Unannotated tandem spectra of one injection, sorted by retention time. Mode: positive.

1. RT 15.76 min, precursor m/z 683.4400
m/z | intensité
683.434 | 100
667.292 | 3
662.089 | 2
454.390 | 2
439.792 | 2
401.014 | 2
428.875 | 2
226.967 | 2
553.044 | 2
408.067 | 2

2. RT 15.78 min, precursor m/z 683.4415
m/z | intensité
683.433 | 100
226.948 | 4
643.554 | 3
199.091 | 3
557.876 | 3
496.240 | 3
379.315 | 3
638.822 | 3
301.149 | 3
680.374 | 3

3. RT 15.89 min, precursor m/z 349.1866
m/z | intensité
307.172 | 100
294.288 | 98
347.183 | 84
249.198 | 82
236.186 | 76
216.069 | 72
340.297 | 72
163.106 | 70
247.082 | 70
347.258 | 54

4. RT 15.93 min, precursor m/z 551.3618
m/z | intensité
551.355 | 100
199.095 | 3
215.094 | 3
465.244 | 2
228.134 | 2
466.253 | 2
538.653 | 2
150.125 | 2
227.134 | 2
345.393 | 2

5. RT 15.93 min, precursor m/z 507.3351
m/z | intensité
507.328 | 100
447.189 | 13
463.257 | 11
367.111 | 11
463.428 | 10
261.148 | 10
428.429 | 10
505.321 | 10
505.411 | 9
142.059 | 9

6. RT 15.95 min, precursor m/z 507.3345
m/z | intensité
507.328 | 100
421.219 | 12
463.442 | 4
475.464 | 4
390.277 | 4
235.089 | 4
431.302 | 3
200.092 | 3
371.157 | 3
238.805 | 3

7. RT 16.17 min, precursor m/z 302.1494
m/z | intensité
238.058 | 100
259.045 | 98
255.204 | 82
133.096 | 76
184.912 | 76
130.914 | 68
279.912 | 68
223.201 | 65
218.922 | 64
159.112 | 59

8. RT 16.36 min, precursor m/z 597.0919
m/z | intensité
149.832 | 100
173.075 | 100
283.272 | 100
391.772 | 100
595.446 | 98
498.214 | 84
268.911 | 79
293.206 | 78
319.078 | 78
390.312 | 78

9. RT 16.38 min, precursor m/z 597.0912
m/z | intensité
597.082 | 100
311.337 | 11
595.368 | 10
224.231 | 8
362.921 | 8
330.883 | 8
265.145 | 8
512.848 | 8
137.133 | 7
395.137 | 7

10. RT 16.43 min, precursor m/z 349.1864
m/z | intensité
349.182 | 100
180.105 | 7
270.054 | 6
331.870 | 6
347.271 | 6
297.145 | 6
203.876 | 5
304.254 | 5
257.177 | 5
74.079 | 5

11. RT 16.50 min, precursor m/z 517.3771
m/z | intensité
517.372 | 100
295.333 | 7
275.346 | 7
278.712 | 7
150.022 | 6
169.043 | 6
309.215 | 5
196.923 | 5
221.145 | 5
373.099 | 5

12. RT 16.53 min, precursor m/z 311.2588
m/z | intensité
309.203 | 100
284.293 | 14
294.279 | 9
130.130 | 6
304.912 | 6
276.950 | 6
151.143 | 5
250.220 | 5
170.147 | 5
163.103 | 5

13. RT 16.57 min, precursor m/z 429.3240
m/z | intensité
226.951 | 100
371.693 | 69
184.950 | 64
372.130 | 64
424.729 | 64
311.293 | 58
405.140 | 58
263.979 | 56
406.764 | 56
188.008 | 54

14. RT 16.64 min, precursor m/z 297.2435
m/z | intensité
297.241 | 100
295.136 | 9
257.254 | 9
231.944 | 7
158.960 | 7
86.045 | 6
184.880 | 6
183.061 | 6
252.871 | 6
283.852 | 6

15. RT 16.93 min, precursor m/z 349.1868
m/z | intensité
331.142 | 100
309.194 | 89
122.095 | 88
166.810 | 88
109.061 | 82
208.984 | 81
210.180 | 81
198.059 | 79
299.355 | 75
171.062 | 74

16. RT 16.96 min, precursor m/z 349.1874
m/z | intensité
347.185 | 100
255.874 | 68
347.222 | 62
331.175 | 61
311.203 | 56
198.053 | 55
340.711 | 48
225.870 | 47
153.933 | 46
219.915 | 46

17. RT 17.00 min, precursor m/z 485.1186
m/z | intensité
485.113 | 100
482.278 | 10
417.452 | 9
138.099 | 8
226.960 | 8
418.249 | 7
212.175 | 7
173.076 | 6
129.985 | 6
226.065 | 6

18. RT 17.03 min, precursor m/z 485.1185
m/z | intensité
485.115 | 100
360.087 | 7
441.304 | 6
414.979 | 6
482.434 | 6
461.935 | 6
224.228 | 5
483.282 | 5
482.784 | 5
277.272 | 5

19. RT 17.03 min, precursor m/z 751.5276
m/z | intensité
250.945 | 100
579.432 | 94
619.597 | 94
657.524 | 89
294.934 | 83
656.086 | 81
397.848 | 79
544.661 | 79
646.846 | 79
680.052 | 77

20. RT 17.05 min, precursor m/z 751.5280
m/z | intensité
751.524 | 100
431.227 | 7
740.898 | 7
749.509 | 6
277.275 | 6
317.098 | 6
327.149 | 6
427.215 | 6
690.624 | 6
163.826 | 6

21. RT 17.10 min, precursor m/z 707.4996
m/z | intensité
707.490 | 100
563.524 | 6
510.576 | 5
629.257 | 4
407.314 | 4
578.850 | 4
345.210 | 4
152.037 | 4
158.962 | 4
138.160 | 4

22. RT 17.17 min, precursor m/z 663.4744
m/z | intensité
661.602 | 100
574.130 | 95
252.874 | 91
626.232 | 90
303.783 | 88
509.715 | 88
660.159 | 88
622.382 | 86
651.911 | 86
115.074 | 85

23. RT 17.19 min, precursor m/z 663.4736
m/z | intensité
337.135 | 100
544.065 | 100
621.379 | 100
643.032 | 94
526.142 | 92
592.811 | 92
306.679 | 90
517.259 | 88
509.184 | 86
512.698 | 86

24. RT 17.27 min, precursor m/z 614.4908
m/z | intensité
614.496 | 100
158.961 | 83
409.151 | 76
386.269 | 69
554.421 | 69
611.537 | 68
356.074 | 66
218.908 | 64
315.275 | 64
574.279 | 64

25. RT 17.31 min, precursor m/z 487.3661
m/z | intensité
445.276 | 100
331.273 | 98
357.355 | 94
158.969 | 81
159.111 | 81
484.801 | 81
316.311 | 78
224.854 | 74
260.148 | 72
372.261 | 69

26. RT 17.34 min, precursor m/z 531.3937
m/z | intensité
226.951 | 100
446.077 | 54
329.250 | 52
315.143 | 51
413.123 | 51
270.977 | 49
417.162 | 49
409.418 | 46
423.241 | 43
517.984 | 43

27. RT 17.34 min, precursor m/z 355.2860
m/z | intensité
353.259 | 100
151.113 | 81
265.251 | 81
48.055 | 77
215.095 | 77
315.179 | 75
262.951 | 72
316.279 | 72
323.748 | 72
308.144 | 70

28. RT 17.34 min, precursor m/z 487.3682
m/z | intensité
388.383 | 100
249.860 | 94
485.293 | 93
226.953 | 85
186.798 | 82
347.251 | 82
351.007 | 78
400.100 | 78
169.984 | 76
450.992 | 76

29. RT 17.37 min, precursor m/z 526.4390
m/z | intensité
509.400 | 100
465.388 | 87
510.389 | 85
524.326 | 65
327.207 | 64
414.910 | 63
469.321 | 60
524.906 | 60
183.209 | 56
524.833 | 56

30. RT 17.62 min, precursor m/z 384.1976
m/z | intensité
272.071 | 100
221.190 | 79
337.738 | 69
115.076 | 68
227.918 | 65
333.749 | 64
346.318 | 64
214.918 | 62
326.739 | 62
111.112 | 58

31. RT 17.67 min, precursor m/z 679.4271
m/z | intensité
679.417 | 100
677.443 | 15
244.168 | 5
489.810 | 5
158.959 | 4
650.414 | 4
233.006 | 4
528.809 | 4
529.610 | 4
545.433 | 4

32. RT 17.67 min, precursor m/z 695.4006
m/z | intensité
551.509 | 100
348.857 | 74
448.934 | 74
692.525 | 74
428.286 | 71
500.746 | 64
175.122 | 63
241.244 | 61
691.394 | 61
237.215 | 60

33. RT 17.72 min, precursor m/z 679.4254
m/z | intensité
679.415 | 100
677.448 | 12
226.825 | 4
227.812 | 4
147.125 | 4
489.998 | 4
146.114 | 4
542.934 | 4
575.642 | 4
674.492 | 4

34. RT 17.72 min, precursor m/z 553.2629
m/z | intensité
420.184 | 100
419.182 | 94
288.143 | 75
551.353 | 71
425.213 | 62
534.364 | 61
495.374 | 59
161.104 | 58
538.023 | 58
104.046 | 56

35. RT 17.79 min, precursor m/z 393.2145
m/z | intensité
393.209 | 100
391.241 | 11
205.871 | 8
350.840 | 7
222.245 | 7
249.128 | 7
390.958 | 6
287.178 | 6
345.186 | 6
158.961 | 6

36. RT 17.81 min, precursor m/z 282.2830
m/z | intensité
265.252 | 100
247.243 | 49
177.160 | 25
114.089 | 19
243.233 | 19
111.116 | 18
135.118 | 18
198.192 | 16
128.106 | 16
266.257 | 14

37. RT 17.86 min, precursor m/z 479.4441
m/z | intensité
479.439 | 100
461.429 | 23
462.430 | 19
441.291 | 15
321.325 | 9
252.865 | 9
421.353 | 9
445.283 | 9
225.146 | 9
141.001 | 8

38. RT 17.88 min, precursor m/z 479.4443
m/z | intensité
479.437 | 100
461.428 | 27
462.427 | 16
321.321 | 13
421.358 | 12
356.297 | 11
236.994 | 10
301.920 | 10
317.300 | 10
374.273 | 10

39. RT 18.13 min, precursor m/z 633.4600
m/z | intensité
633.453 | 100
226.952 | 17
158.963 | 15
362.929 | 15
563.459 | 15
613.419 | 11
462.294 | 11
160.970 | 10
297.287 | 10
320.859 | 10

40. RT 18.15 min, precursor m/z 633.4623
m/z | intensité
362.931 | 100
190.145 | 97
430.911 | 72
598.407 | 67
598.887 | 67
450.879 | 62
630.373 | 62
173.078 | 61
285.185 | 57
215.131 | 54

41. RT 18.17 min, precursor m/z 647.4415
m/z | intensité
647.432 | 100
226.951 | 12
475.811 | 5
129.987 | 4
464.702 | 4
412.348 | 4
428.285 | 4
463.137 | 4
644.412 | 4
519.372 | 4

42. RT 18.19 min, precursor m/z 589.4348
m/z | intensité
175.087 | 100
252.876 | 98
586.486 | 91
550.197 | 88
440.952 | 81
247.116 | 78
173.077 | 77
581.954 | 75
586.544 | 72
547.400 | 70

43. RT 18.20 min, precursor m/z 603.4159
m/z | intensité
173.082 | 100
457.330 | 82
147.104 | 72
601.369 | 72
601.410 | 72
226.948 | 70
333.967 | 70
279.120 | 62
436.937 | 61
423.250 | 60

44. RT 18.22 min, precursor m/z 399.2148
m/z | intensité
399.211 | 100
397.331 | 11
189.016 | 6
104.002 | 6
217.199 | 5
283.258 | 5
261.105 | 5
265.967 | 5
159.114 | 5
381.313 | 5

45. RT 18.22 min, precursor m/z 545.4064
m/z | intensité
545.402 | 100
527.403 | 12
114.000 | 9
259.016 | 9
164.923 | 8
339.151 | 8
176.144 | 8
363.284 | 8
142.997 | 8
217.079 | 7

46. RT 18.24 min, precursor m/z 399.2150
m/z | intensité
399.210 | 100
283.255 | 3
397.315 | 3
200.946 | 3
357.146 | 2
396.414 | 2
152.067 | 2
359.282 | 2
265.955 | 2
273.210 | 2

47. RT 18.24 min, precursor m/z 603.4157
m/z | intensité
603.410 | 100
158.964 | 15
329.237 | 7
499.352 | 7
294.752 | 7
109.026 | 7
90.976 | 7
536.922 | 7
294.940 | 6
362.922 | 6

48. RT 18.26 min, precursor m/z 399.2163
m/z | intensité
399.211 | 100
397.327 | 8
129.989 | 4
397.288 | 4
123.072 | 3
396.301 | 3
265.957 | 3
394.852 | 3
397.241 | 3
300.141 | 3

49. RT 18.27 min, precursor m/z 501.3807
m/z | intensité
501.374 | 100
226.952 | 20
362.909 | 10
424.325 | 7
158.962 | 7
430.914 | 6
77.002 | 6
499.368 | 6
353.115 | 5
412.769 | 5

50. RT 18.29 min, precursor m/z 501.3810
m/z | intensité
501.376 | 100
226.951 | 14
499.386 | 5
217.105 | 4
362.921 | 4
377.322 | 4
369.289 | 3
188.156 | 3
345.312 | 3
394.216 | 3

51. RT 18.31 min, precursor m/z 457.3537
m/z | intensité
457.348 | 100
455.314 | 13
175.016 | 3
308.701 | 3
262.962 | 3
451.425 | 3
441.738 | 3
447.909 | 3
351.161 | 3
303.059 | 3

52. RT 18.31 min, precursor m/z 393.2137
m/z | intensité
226.954 | 100
137.140 | 80
313.743 | 77
167.010 | 65
248.918 | 65
109.105 | 61
122.950 | 60
325.169 | 55
198.998 | 51
132.986 | 49

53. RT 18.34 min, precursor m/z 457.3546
m/z | intensité
457.349 | 100
455.309 | 10
262.864 | 4
414.257 | 4
50.000 | 4
212.053 | 4
252.162 | 4
393.196 | 4
438.402 | 4
370.849 | 4

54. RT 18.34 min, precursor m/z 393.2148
m/z | intensité
391.326 | 100
63.011 | 98
333.173 | 90
247.964 | 88
195.128 | 83
272.069 | 83
176.977 | 78
329.168 | 78
351.892 | 76
158.958 | 71

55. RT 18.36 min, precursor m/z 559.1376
m/z | intensité
499.339 | 100
554.388 | 98
556.384 | 96
96.966 | 94
295.145 | 92
371.141 | 92
430.900 | 92
490.087 | 92
328.966 | 91
555.851 | 91

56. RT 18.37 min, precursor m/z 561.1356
m/z | intensité
559.131 | 100
561.127 | 44
559.383 | 34
559.515 | 6

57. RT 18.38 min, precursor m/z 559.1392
m/z | intensité
543.643 | 100
556.354 | 93
532.113 | 89
202.113 | 82
276.165 | 80
322.186 | 79
388.003 | 78
457.326 | 72
543.072 | 71
557.399 | 71

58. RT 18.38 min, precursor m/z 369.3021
m/z | intensité
369.298 | 100
305.159 | 12
267.001 | 11
270.882 | 8
229.245 | 7
302.927 | 7
184.980 | 7
232.174 | 7
301.083 | 6
77.056 | 6

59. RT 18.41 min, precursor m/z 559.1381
m/z | intensité
556.348 | 100
557.369 | 100
546.728 | 81
278.964 | 80
378.159 | 76
492.954 | 73
480.078 | 70
366.778 | 68
389.749 | 68
102.109 | 66

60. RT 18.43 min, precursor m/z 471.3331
m/z | intensité
471.330 | 100
265.960 | 10
270.984 | 10
469.291 | 8
283.078 | 6
360.656 | 6
391.225 | 6
421.237 | 5
402.105 | 5
144.934 | 5

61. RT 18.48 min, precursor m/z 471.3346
m/z | intensité
469.351 | 100
420.494 | 65
469.300 | 64
469.250 | 61
347.192 | 59
164.915 | 58
267.893 | 57
339.140 | 57
460.869 | 57
463.968 | 57

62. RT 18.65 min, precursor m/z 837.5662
m/z | intensité
226.952 | 100
833.760 | 48
302.213 | 45
430.919 | 45
264.183 | 43
343.033 | 40
703.016 | 40
265.964 | 38
450.169 | 38
835.573 | 38

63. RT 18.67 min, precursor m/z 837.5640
m/z | intensité
173.075 | 100
408.310 | 58
834.756 | 55
548.615 | 50
362.310 | 44
142.969 | 43
833.792 | 42
236.164 | 41
413.205 | 40
221.169 | 38

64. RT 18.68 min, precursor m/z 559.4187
m/z | intensité
301.210 | 100
302.211 | 13
173.076 | 12
556.420 | 8
539.415 | 7
303.228 | 7
556.353 | 6
242.188 | 6
346.403 | 6
437.170 | 6

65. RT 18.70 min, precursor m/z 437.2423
m/z | intensité
358.352 | 100
357.350 | 84
302.222 | 62
301.208 | 53
349.191 | 50
371.158 | 47
403.432 | 38
333.327 | 37
174.982 | 36
301.145 | 34

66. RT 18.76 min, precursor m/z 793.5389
m/z | intensité
791.727 | 100
789.576 | 45
287.104 | 43
789.690 | 41
282.954 | 40
203.155 | 37
217.103 | 37
155.182 | 34
266.777 | 34
382.301 | 32

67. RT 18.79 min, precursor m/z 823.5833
m/z | intensité
823.572 | 100
226.955 | 17
821.594 | 8
430.907 | 8
570.388 | 7
167.981 | 6
186.953 | 6
408.356 | 6
491.353 | 6
622.880 | 6

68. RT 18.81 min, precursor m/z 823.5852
m/z | intensité
261.139 | 100
216.925 | 95
819.550 | 95
441.283 | 91
644.408 | 89
783.518 | 87
281.196 | 86
820.673 | 82
437.208 | 80
519.318 | 80

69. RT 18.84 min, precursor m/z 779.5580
m/z | intensité
779.552 | 100
226.951 | 6
437.195 | 5
601.182 | 4
324.215 | 4
770.308 | 4
304.923 | 4
361.266 | 4
237.141 | 4
441.860 | 4

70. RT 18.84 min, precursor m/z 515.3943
m/z | intensité
515.389 | 100
226.953 | 13
513.401 | 13
513.321 | 11
243.932 | 10
238.141 | 10
460.311 | 9
471.178 | 9
511.798 | 8
148.951 | 8

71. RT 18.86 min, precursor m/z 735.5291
m/z | intensité
735.520 | 100
441.294 | 10
248.131 | 9
393.283 | 8
218.081 | 8
363.941 | 8
224.136 | 8
158.956 | 8
485.415 | 7
413.201 | 7

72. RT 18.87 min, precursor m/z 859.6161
m/z | intensité
441.299 | 100
442.302 | 27
226.950 | 19
443.315 | 16
855.797 | 16
595.874 | 12
210.255 | 11
294.933 | 11
63.049 | 11
237.938 | 11

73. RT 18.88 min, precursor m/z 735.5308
m/z | intensité
735.521 | 100
733.529 | 4
606.895 | 3
731.662 | 3
301.214 | 3
529.683 | 3
132.992 | 3
276.937 | 3
306.255 | 3
227.251 | 3

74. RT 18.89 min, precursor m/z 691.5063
m/z | intensité
549.490 | 100
550.498 | 47
226.951 | 29
270.978 | 25
337.160 | 24
630.738 | 23
243.919 | 22
280.254 | 22
488.885 | 22
430.908 | 20

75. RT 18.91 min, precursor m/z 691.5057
m/z | intensité
550.491 | 100
549.485 | 57
551.501 | 51
385.185 | 47
362.954 | 47
454.283 | 46
689.498 | 45
158.972 | 42
225.191 | 39
578.980 | 39

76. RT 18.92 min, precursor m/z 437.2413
m/z | intensité
437.235 | 100
357.359 | 21
358.356 | 20
149.026 | 16
184.899 | 15
372.170 | 14
379.306 | 13
284.811 | 12
287.059 | 12
397.255 | 12

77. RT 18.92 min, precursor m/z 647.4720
m/z | intensité
647.469 | 100
217.103 | 31
643.562 | 10
536.939 | 9
644.568 | 9
371.839 | 8
511.189 | 8
254.021 | 8
486.967 | 7
373.341 | 7

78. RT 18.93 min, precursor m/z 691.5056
m/z | intensité
549.487 | 100
550.495 | 38
551.497 | 27
226.954 | 25
689.517 | 25
689.611 | 25
505.355 | 23
362.940 | 22
175.031 | 21
200.120 | 20

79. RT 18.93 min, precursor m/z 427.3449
m/z | intensité
226.949 | 100
57.925 | 79
210.901 | 73
387.215 | 68
176.916 | 65
185.054 | 59
221.201 | 57
158.965 | 56
250.080 | 56
277.158 | 56

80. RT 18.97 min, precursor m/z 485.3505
m/z | intensité
485.346 | 100
441.292 | 53
442.299 | 39
483.378 | 18
441.345 | 16
239.867 | 15
482.284 | 14
415.652 | 14
362.003 | 13
482.328 | 13

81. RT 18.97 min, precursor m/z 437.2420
m/z | intensité
437.236 | 100
435.258 | 41
357.355 | 38
358.344 | 36
422.369 | 31
254.164 | 25
186.230 | 24
174.088 | 23
152.064 | 23
275.029 | 23

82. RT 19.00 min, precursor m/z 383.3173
m/z | intensité
383.312 | 100
128.141 | 6
136.120 | 6
381.303 | 5
287.127 | 5
225.126 | 5
226.972 | 5
78.060 | 5
304.981 | 5
121.086 | 4

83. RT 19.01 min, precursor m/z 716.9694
m/z | intensité
226.952 | 100
714.619 | 75
647.466 | 59
352.897 | 45
648.471 | 45
441.301 | 42
575.498 | 42
713.568 | 42
713.495 | 40
277.954 | 35

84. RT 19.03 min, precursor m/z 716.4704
m/z | intensité
441.292 | 100
226.952 | 78
647.469 | 59
572.470 | 47
158.978 | 42
329.228 | 42
430.910 | 41
714.453 | 41
713.556 | 40
140.150 | 38

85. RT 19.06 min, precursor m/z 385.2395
m/z | intensité
383.312 | 100
385.234 | 52
278.017 | 6
381.367 | 6
310.690 | 5
308.302 | 5
314.342 | 5
355.192 | 5
83.991 | 5
147.024 | 5

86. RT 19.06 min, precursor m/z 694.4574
m/z | intensité
549.479 | 100
691.968 | 62
550.490 | 61
692.477 | 59
691.457 | 56
302.919 | 51
337.101 | 49
277.182 | 45
311.293 | 43
314.282 | 34

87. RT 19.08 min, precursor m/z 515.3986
m/z | intensité
243.945 | 100
149.050 | 57
312.809 | 56
371.151 | 55
128.949 | 54
442.319 | 54
310.844 | 52
497.232 | 52
513.301 | 52
513.359 | 52

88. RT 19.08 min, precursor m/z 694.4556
m/z | intensité
691.477 | 100
550.486 | 69
692.496 | 54
442.294 | 46
552.489 | 41
287.140 | 36
309.207 | 34
311.297 | 34
377.211 | 34
622.898 | 33

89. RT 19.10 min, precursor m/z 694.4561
m/z | intensité
691.506 | 100
691.460 | 89
692.545 | 81
549.488 | 73
692.476 | 68
379.919 | 67
550.486 | 64
283.942 | 62
239.161 | 61
330.219 | 61

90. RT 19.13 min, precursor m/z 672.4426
m/z | intensité
537.915 | 100
669.424 | 78
670.446 | 76
669.664 | 74
669.951 | 70
217.107 | 67
283.263 | 60
634.876 | 58
166.097 | 57
298.971 | 56

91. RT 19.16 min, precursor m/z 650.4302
m/z | intensité
650.421 | 100
648.445 | 17
647.433 | 11
339.279 | 10
337.129 | 8
613.355 | 8
614.891 | 8
243.969 | 8
512.857 | 7
244.971 | 7

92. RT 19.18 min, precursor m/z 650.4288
m/z | intensité
647.436 | 100
217.104 | 41
648.448 | 40
226.956 | 39
204.189 | 33
316.186 | 31
341.367 | 31
640.903 | 31
179.181 | 30
646.417 | 29

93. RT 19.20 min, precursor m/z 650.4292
m/z | intensité
647.439 | 100
226.951 | 71
648.433 | 65
243.947 | 58
85.053 | 52
430.917 | 51
337.131 | 47
583.881 | 44
647.596 | 44
221.136 | 41

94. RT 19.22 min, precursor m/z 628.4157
m/z | intensité
628.410 | 100
625.638 | 5
625.944 | 4
186.128 | 4
270.746 | 4
233.183 | 3
179.095 | 3
210.226 | 3
605.818 | 3
340.371 | 3

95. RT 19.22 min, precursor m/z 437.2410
m/z | intensité
437.237 | 100
339.343 | 29
301.212 | 17
356.982 | 16
184.994 | 15
421.364 | 15
315.307 | 15
389.182 | 14
367.142 | 14
393.205 | 13

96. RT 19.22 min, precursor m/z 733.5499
m/z | intensité
733.544 | 100
730.459 | 12
442.314 | 10
218.087 | 10
261.132 | 10
729.586 | 9
527.876 | 9
316.223 | 9
612.770 | 9
316.124 | 8

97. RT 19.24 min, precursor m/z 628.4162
m/z | intensité
628.407 | 100
626.427 | 4
625.624 | 3
341.361 | 3
624.630 | 3
247.820 | 2
482.145 | 2
226.966 | 2
217.106 | 2
173.075 | 2

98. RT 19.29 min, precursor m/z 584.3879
m/z | intensité
584.382 | 100
226.952 | 14
447.927 | 11
539.369 | 7
379.903 | 7
524.146 | 6
581.900 | 6
158.960 | 6
387.793 | 6
541.359 | 6

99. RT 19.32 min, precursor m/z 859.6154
m/z | intensité
441.297 | 100
442.301 | 48
315.158 | 19
362.925 | 16
226.952 | 12
856.202 | 12
244.019 | 11
430.925 | 11
135.011 | 10
232.894 | 10

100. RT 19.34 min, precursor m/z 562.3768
m/z | intensité
559.391 | 100
559.512 | 78
560.532 | 58
356.940 | 54
430.918 | 54
560.374 | 53
158.965 | 46
226.953 | 45
526.322 | 44
362.922 | 43

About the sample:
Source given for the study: Microbial and fungal isolates from lichen
Instrument: maXis
Study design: Microbial isolates (bacteria, fungi, cyanobacteria) were cultured from a Peltigera hymenina lichen on different agar media and extracted for LC-MS/MS. The data were co-networked with lichen scrape spectra to assign molecules to producer microbes.
Data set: Lichen isolates
Repository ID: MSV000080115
